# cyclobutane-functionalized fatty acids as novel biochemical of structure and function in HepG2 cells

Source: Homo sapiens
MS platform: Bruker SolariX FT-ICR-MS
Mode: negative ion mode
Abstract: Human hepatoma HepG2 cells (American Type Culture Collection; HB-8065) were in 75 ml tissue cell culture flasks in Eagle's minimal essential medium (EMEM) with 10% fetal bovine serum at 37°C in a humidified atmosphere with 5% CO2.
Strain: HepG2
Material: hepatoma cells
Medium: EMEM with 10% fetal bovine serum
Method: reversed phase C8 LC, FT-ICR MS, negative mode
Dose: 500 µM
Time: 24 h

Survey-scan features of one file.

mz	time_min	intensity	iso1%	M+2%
747.532	26.35	2.1e5	-	-
1413.030	26.35	1.6e5	62	-
691.538	26.37	1.2e6	50	14
1457.990	26.37	2.0e5	-	-
776.510	26.37	1.8e5	-	-
790.414	26.40	1.9e5	46	-
775.514	26.43	7.5e5	-	-
247.522	26.43	6.3e5	-	-
1485.002	26.43	3.1e5	-	-
1194.729	26.44	3.6e5	77	36
664.576	26.44	2.4e5	-	-
750.513	26.44	2.0e5	-	-
1363.020	26.44	1.9e5	-	-
690.494	26.44	1.5e5	65	-
641.524	26.46	2.3e5	50	-
639.564	26.46	1.9e5	-	-
665.523	26.47	9.7e5	50	18
1472.004	26.47	2.7e5	-	-
670.074	26.47	2.3e5	-	-
788.526	26.49	1.1e6	50	16
238.850	26.49	4.8e5	47	-
1364.022	26.49	2.0e5	-	-
665.578	26.49	1.4e5	-	-
1032.687	26.50	1.5e6	69	25
638.561	26.50	3.6e5	-	-
1168.715	26.50	2.3e5	77	-
1006.673	26.52	1.1e6	-	-
745.532	26.52	3.9e5	-	-
690.590	26.52	2.4e5	51	-
742.478	26.52	2.2e5	56	-
1532.023	26.52	2.1e5	83	-
371.265	26.52	1.4e5	51	-
716.508	26.53	8.9e6	43	-
742.506	26.53	1.3e6	49	-
247.522	26.53	1.0e6	42	-
238.850	26.53	5.5e5	40	-
1475.022	26.53	2.0e5	-	-
1537.033	26.53	1.8e5	-	-
1389.027	26.53	1.5e5	-	-
358.270	26.53	1.3e5	51	-
